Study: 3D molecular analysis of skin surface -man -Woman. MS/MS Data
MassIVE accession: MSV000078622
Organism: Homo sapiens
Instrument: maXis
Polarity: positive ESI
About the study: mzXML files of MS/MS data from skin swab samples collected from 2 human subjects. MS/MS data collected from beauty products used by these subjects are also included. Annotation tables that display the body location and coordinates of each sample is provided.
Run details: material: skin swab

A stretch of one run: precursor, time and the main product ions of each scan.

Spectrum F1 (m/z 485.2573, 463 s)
142.943:77 155.101:110 160.970:57 177.091:60 177.112:60 195.122:68 210.114:62 226.957:60 239.241:59 245.151:80 299.256:79 300.264:62 327.193:66 344.254:68 347.659:80 382.302:63 405.374:77 406.011:68 425.890:71 433.489:85 467.366:56 469.343:59 481.279:57 482.314:57 482.389:73 483.290:102 483.335:60 485.250:999

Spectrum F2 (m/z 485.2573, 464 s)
135.118:80 221.130:66 227.134:103 231.132:70 249.098:97 281.246:66 314.997:80 316.234:89 345.096:97 355.278:76 361.264:68 371.315:70 381.295:68 408.320:70 419.266:78 427.752:85 434.401:60 443.323:89 454.357:76 455.702:66 464.128:70 469.358:76 479.569:64 482.321:72 483.293:97 483.324:105 483.354:91 485.252:999

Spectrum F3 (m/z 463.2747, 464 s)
121.099:133 144.075:181 177.120:130 188.040:150 190.993:154 194.955:140 225.069:133 232.125:157 248.979:147 300.067:150 304.121:188 318.212:161 323.138:181 373.097:137 377.272:140 383.313:999 384.319:951 394.733:140 397.228:127 411.265:178 423.224:133 424.199:130 425.368:140 444.270:150 447.300:130 461.246:137 461.280:133 463.269:479

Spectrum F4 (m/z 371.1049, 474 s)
134.081:206 135.019:166 207.029:135 227.041:135 240.946:218 242.034:198 248.991:202 250.961:151 252.970:206 265.009:139 266.994:218 267.835:91 267.995:95 268.986:123 269.986:234 282.057:143 283.036:155 285.016:290 286.016:166 291.266:147 341.306:155 352.399:163 355.023:178 355.069:999 356.070:321 357.058:206 357.097:198 369.285:182

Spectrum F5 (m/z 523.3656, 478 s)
145.117:26 182.100:23 211.091:21 227.206:29 249.168:26 271.145:23 276.146:26 277.109:29 295.189:33 314.944:21 327.121:24 434.932:35 435.219:31 440.315:23 452.305:26 453.301:25 455.121:25 455.741:29 467.207:28 472.461:33 499.293:52 506.994:25 507.388:29 521.149:25 521.343:226 521.410:23 523.361:999

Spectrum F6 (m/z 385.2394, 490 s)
118.089:67 119.088:75 161.129:50 169.207:29 199.145:142 239.201:72 241.159:47 287.123:39 298.370:48 340.354:50 341.928:20 345.210:53 346.295:61 368.334:50 381.007:41 381.093:19 382.150:39 383.034:29 383.194:45 383.279:75 383.293:56 383.439:45 385.235:999

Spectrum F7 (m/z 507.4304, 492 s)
113.128:418 133.088:532 152.050:383 177.111:758 221.133:319 221.814:368 225.263:319 283.174:935 283.218:333 284.171:843 312.290:319 313.304:517 331.339:290 357.332:312 369.354:312 391.337:333 419.376:411 421.919:411 437.256:326 449.796:354 459.325:319 463.236:298 463.394:567 467.356:290 482.686:298 485.203:319 504.313:461 507.426:999

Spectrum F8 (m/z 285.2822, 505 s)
75.995:283 103.072:716 111.074:783 135.116:799 145.124:583 149.134:649 153.124:716 159.137:533 163.146:549 167.146:966 173.159:999 182.172:599 191.188:966 201.189:583 229.214:649 239.194:566 283.175:599

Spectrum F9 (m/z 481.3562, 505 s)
88.114:97 168.989:95 187.004:116 198.222:113 240.153:134 313.177:99 329.194:74 383.338:69 385.238:88 389.751:74 389.888:134 395.263:90 401.017:90 415.277:83 432.888:74 435.152:120 439.313:104 441.284:67 443.390:79 446.812:97 452.035:76 457.254:74 462.307:67 464.531:69 469.339:69 477.492:81 479.328:88 481.350:999

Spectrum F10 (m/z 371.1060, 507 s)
135.012:154 135.060:118 156.198:92 226.049:131 250.961:113 251.974:87 265.032:118 266.934:90 266.998:390 267.975:87 267.998:110 268.978:108 269.979:87 281.047:121 284.999:218 287.017:118 293.178:103 299.061:108 329.237:82 330.231:95 341.030:103 354.794:98 355.068:999 356.075:231 357.067:203 369.232:108 369.265:100 369.301:113

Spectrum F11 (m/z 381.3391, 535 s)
109.034:25 135.007:59 148.033:11 244.185:26 247.024:63 262.040:36 278.751:34 282.164:38 283.148:32 313.086:20 315.004:41 328.195:24 345.818:46 347.849:37 379.161:33 379.200:27 379.343:37 381.334:999

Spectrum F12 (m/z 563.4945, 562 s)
99.118:154 127.142:120 135.002:199 175.136:140 197.226:430 233.175:230 251.185:131 255.265:273 256.270:438 265.258:145 280.260:131 310.222:117 313.308:999 314.314:259 324.285:305 330.954:125 356.994:131 359.031:137 362.925:239 371.356:322 373.385:134 430.915:322 499.195:128 505.449:148 541.344:140 561.393:174 561.952:191 563.490:339

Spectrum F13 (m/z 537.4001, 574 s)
221.980:101 261.200:97 265.964:95 266.251:112 271.981:90 287.339:106 298.347:125 305.289:79 317.205:77 330.977:75 332.906:84 333.949:103 336.926:132 378.216:79 380.798:79 381.342:90 405.017:110 453.174:86 458.937:114 486.383:81 529.043:79 532.541:84 532.642:101 534.348:189 535.015:84 535.351:147 535.835:92 537.398:999

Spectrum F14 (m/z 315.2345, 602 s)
208.898:744 249.064:765 250.007:999 313.202:595

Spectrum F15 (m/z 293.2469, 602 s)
98.099:163 102.095:139 118.048:51 160.132:999 161.140:147 234.116:131 238.896:110 252.177:115 270.232:102 278.224:126 291.093:118 291.205:40 291.239:94 291.287:139 293.245:579

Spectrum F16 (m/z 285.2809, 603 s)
96.106:185 217.103:999 268.266:629 269.780:666

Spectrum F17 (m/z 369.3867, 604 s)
107.089:129 119.086:70 147.114:129 150.975:32 159.092:41 175.144:143 185.134:117 215.172:55 232.040:85 237.051:102 243.216:108 244.213:140 245.237:143 265.042:88 287.279:114 310.797:120 324.328:207 325.302:91 325.906:96 329.245:105 331.205:131 346.299:114 367.205:93 369.387:999

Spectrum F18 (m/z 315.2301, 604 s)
119.999:266 130.880:46 132.987:394 158.926:440 200.868:403 253.256:504 312.346:458 315.227:999

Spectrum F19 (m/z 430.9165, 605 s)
90.975:120 158.959:183 224.195:148 225.768:152 226.037:51 226.951:999 227.782:74 227.953:93 228.952:155 241.277:89 243.939:117 255.977:97 320.870:210 361.113:171 428.304:136 429.172:132 429.227:140 429.312:291

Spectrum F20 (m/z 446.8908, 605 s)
120.004:547 135.005:368 189.056:494 226.948:536 242.924:999 255.977:379 259.088:431 274.947:421 294.997:400 310.913:431 311.932:410 312.037:305 313.952:326 349.778:210 351.701:463 376.044:116 378.886:358 379.921:400 381.287:347 381.302:337 381.316:568 382.271:515 391.951:337 444.036:294 444.346:410 445.148:305 445.345:379

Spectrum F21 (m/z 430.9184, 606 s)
90.975:250 158.963:278 169.820:104 179.032:222 209.134:250 226.950:999 230.004:90 289.147:326 324.326:215 428.366:236 429.075:284 429.316:264

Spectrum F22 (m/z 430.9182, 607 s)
120.010:256 156.941:51 158.964:275 200.854:333 226.954:999 227.956:269 228.128:83 228.799:154 259.078:205 361.177:224 388.997:320 397.240:365 428.220:230 428.729:295 429.248:423 429.330:263 429.388:173

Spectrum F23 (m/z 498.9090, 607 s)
96.077:59 124.993:170 158.949:124 197.987:138 226.952:999 227.134:52 229.012:111 229.184:56 229.992:88 243.936:124 294.934:157 345.008:164 362.926:298 362.957:118 363.165:111 363.929:105 364.954:105 366.389:79 371.910:144 453.250:105 457.072:138 458.951:131 463.284:190 463.815:206 476.967:160 496.221:141 496.292:98 497.263:151
